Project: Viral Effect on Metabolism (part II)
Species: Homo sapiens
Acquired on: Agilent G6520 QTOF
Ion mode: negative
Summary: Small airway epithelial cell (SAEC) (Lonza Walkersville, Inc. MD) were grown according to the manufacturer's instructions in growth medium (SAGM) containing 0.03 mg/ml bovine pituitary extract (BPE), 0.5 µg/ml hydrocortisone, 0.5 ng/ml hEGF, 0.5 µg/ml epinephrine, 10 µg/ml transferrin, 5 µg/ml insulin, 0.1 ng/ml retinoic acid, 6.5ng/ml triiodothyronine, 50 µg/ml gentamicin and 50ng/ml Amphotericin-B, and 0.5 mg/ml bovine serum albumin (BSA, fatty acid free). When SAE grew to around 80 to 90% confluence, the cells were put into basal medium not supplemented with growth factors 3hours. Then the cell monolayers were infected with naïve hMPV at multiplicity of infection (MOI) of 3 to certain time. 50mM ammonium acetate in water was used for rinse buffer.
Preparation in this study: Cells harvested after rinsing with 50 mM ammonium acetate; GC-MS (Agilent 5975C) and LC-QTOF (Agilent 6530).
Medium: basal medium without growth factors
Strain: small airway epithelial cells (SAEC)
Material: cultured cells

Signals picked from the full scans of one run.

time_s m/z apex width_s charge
955 519.050 3.9e3 11 1
955 525.070 3.7e3 8 -
955 207.014 2.6e3 13 -
955 336.999 2.1e3 12 -
956 259.022 7.0e4 13 1
956 289.032 5.4e4 13 1
956 199.000 4.6e3 13 -
956 549.060 4.2e3 9 1
956 555.081 2.3e3 9 -
956 367.008 1.9e3 13 -
957 368.060 7.1e3 11 1
957 387.002 3.5e3 12 -
957 363.011 3.1e3 8 -
957 782.132 2.7e3 14 1
958 356.989 4.9e3 9 1
958 387.000 4.1e3 7 -
959 160.962 2.1e3 15 -
960 134.916 2.2e3 9 -
961 297.060 5.5e3 10 -
961 288.950 5.1e3 8 1
961 118.942 3.7e3 13 -
961 198.954 2.0e3 18 -
962 255.038 3.0e3 11 -
962 664.116 3.0e3 11 1
966 313.055 2.6e3 10 -
966 247.056 2.0e3 15 -
968 254.009 2.0e3 13 -
969 258.921 2.4e3 124 -
976 346.055 1.1e4 11 1
980 202.975 5.3e3 13 1
981 165.019 7.3e5 18 1
981 121.030 7.1e5 18 1
981 77.040 4.4e4 18 1
981 353.027 1.3e4 11 1
981 248.973 5.1e3 160 -
981 143.011 3.4e3 14 1
982 187.001 1.5e4 14 1
982 369.001 2.4e3 7 -
987 982.992 7.8e4 4 1
987 805.984 5.7e4 4 -
987 255.233 5.1e4 4 1
987 966.996 4.0e4 4 1
987 283.263 3.4e4 4 1
987 966.000 3.1e4 4 -
987 1033.988 2.5e4 4 1
987 1176.234 1.9e4 4 1
987 955.971 1.6e4 4 1
987 1040.037 1.5e4 4 1
987 996.008 1.3e4 4 1
987 281.248 5.3e3 4 -
987 253.217 4.8e3 4 -
987 227.201 4.3e3 4 -
987 337.234 3.9e3 4 -
987 241.217 3.9e3 5 -
987 691.974 2.2e3 5 -
987 939.999 1.9e3 4 -
988 447.273 3.1e3 426 -
989 582.370 2.1e3 386 -
994 581.368 5.4e3 424 -
996 473.283 2.2e3 180 -
998 247.059 2.0e3 47 -
998 461.289 1.8e3 34 -
1009 174.955 2.1e3 24 -
1014 174.954 2.7e3 70 -
1022 599.378 1.8e3 185 -
1027 459.310 2.1e3 121 -
1028 362.050 5.0e4 12 1
1028 248.975 4.7e3 8 -
1029 384.031 6.5e3 12 -
1029 400.004 2.7e3 12 1
1030 390.253 3.6e3 371 -
1030 194.906 2.3e3 14 -
1040 285.046 2.0e3 54 -
1044 435.286 2.8e3 162 -
1045 194.936 1.9e3 7 -
1049 449.290 3.1e3 364 -
1054 784.148 1.8e3 18 -
1057 433.295 1.6e4 371 -
1057 194.938 1.9e3 41 -
1058 247.055 2.2e3 40 -
1062 232.924 5.1e3 74 -
1062 208.071 2.6e3 123 -
1066 275.017 7.3e4 11 1
1066 312.974 4.5e3 11 1
1067 296.999 1.0e4 11 1
1067 551.040 2.1e3 10 -
1074 301.013 4.8e3 11 -
1075 197.039 9.4e4 12 1
1075 116.025 1.2e4 12 -
1075 196.036 2.4e3 13 -
1075 174.012 2.4e3 13 -
1075 417.095 1.9e3 14 -
1076 134.037 2.7e3 11 -
1076 179.029 2.5e3 10 -
1077 294.993 6.1e3 9 1
1077 213.001 3.9e3 11 -
1077 663.982 2.0e3 13 1
1078 191.020 2.2e5 11 1
1078 742.067 1.2e5 11 1
1078 173.009 2.6e4 11 -
1078 764.048 1.6e4 12 1
1078 129.019 8.0e3 12 -
1078 111.009 7.3e3 11 1
1078 309.506 6.1e3 11 1
1078 343.018 5.6e3 11 1
1078 154.996 5.2e3 12 1
1078 147.030 3.9e3 12 1
1078 214.996 3.6e3 11 -
1078 642.000 2.2e3 11 1
1078 417.098 2.1e3 11 -
1078 85.030 1.9e3 11 -
1079 620.019 3.4e4 12 1
1079 117.019 7.9e3 15 -
1079 780.024 6.7e3 12 1
1079 300.014 2.1e3 13 -
1080 679.958 2.0e3 12 -
1082 254.009 1.9e3 7 -
1091 340.938 3.0e3 4 -
1091 96.970 2.3e3 12 -
1091 366.935 2.2e3 9 -
1092 184.985 1.0e5 10 1
1092 370.977 2.1e4 8 1
1092 206.967 1.7e4 12 1
1092 226.942 7.6e3 8 -
1092 392.959 7.6e3 8 1
1092 222.941 6.5e3 12 -
1092 288.959 4.4e3 11 1
1092 408.933 3.2e3 9 -
1092 228.949 2.5e3 10 -
1108 292.891 2.1e3 43 -
1112 285.099 1.9e3 42 -
1114 390.044 2.1e3 11 1
1114 450.313 2.0e3 135 -
1115 434.296 4.8e3 350 -
1116 247.051 1.8e3 11 -
1117 155.947 2.1e3 39 -
1123 166.975 4.1e3 10 -
1125 78.959 1.9e3 11 -
1126 346.055 2.6e3 12 -
1126 197.039 2.3e3 19 -
1127 440.038 3.2e3 10 -
1128 426.021 1.3e5 11 1
1128 441.039 1.3e4 11 -
1128 463.976 5.7e3 11 1
1128 503.998 3.4e3 11 1
1128 469.984 1.9e3 11 -
1129 448.002 1.5e4 11 1
1134 194.938 2.2e3 35 -
1134 253.020 1.9e3 42 -
1135 476.334 2.6e3 328 -
1135 336.897 2.1e3 43 3
1140 165.029 1.1e5 6 -
1140 207.082 1.8e4 6 -
1140 447.298 2.7e3 6 -
1140 292.909 2.3e3 5 -
1141 122.041 8.9e3 6 -
1141 450.335 2.0e3 6 -
1142 232.937 7.6e3 6 1
1142 390.274 3.5e3 6 -
1142 435.308 2.8e3 6 -
1142 459.334 2.0e3 6 -
1143 433.318 1.6e4 6 1
1143 336.916 2.5e3 6 -
1143 156.957 1.8e3 6 -
1144 175.054 4.2e4 6 -
1144 154.957 1.9e4 6 -
1144 581.397 4.8e3 6 -
1144 408.303 3.6e3 6 -
1144 155.957 2.5e3 6 -
1145 365.242 1.8e3 12 -
1146 141.016 8.2e3 8 -
1146 269.248 2.0e3 5 -
1147 247.054 2.3e3 26 -
1148 435.283 2.4e3 12 -
1148 249.020 1.9e3 41 -
1150 459.310 1.8e3 254 -
1151 248.972 2.9e3 97 -
1153 407.279 1.2e4 224 1
1154 165.019 1.1e5 234 1
1155 434.297 4.6e3 204 -
1155 581.368 4.6e3 177 1
1155 473.280 2.1e3 162 -
1158 122.033 8.6e3 227 -
1160 77.040 8.0e3 224 -
1163 338.988 3.3e4 11 1
1163 376.943 2.8e3 12 -
1164 360.970 5.8e3 12 1
1167 390.253 3.4e3 196 -
1170 138.940 2.6e3 504 -
1171 449.290 2.7e3 203 -
1172 527.991 2.8e3 16 -
1172 285.046 2.1e3 41 -
1174 414.545 5.3e3 13 2
1174 852.080 2.0e3 12 1
1174 868.056 1.9e3 13 1
1175 403.555 7.6e4 12 2
1175 846.072 6.3e3 12 1
1175 134.047 3.4e3 13 -
1175 792.103 2.0e3 16 -
1175 382.549 1.9e3 28 -
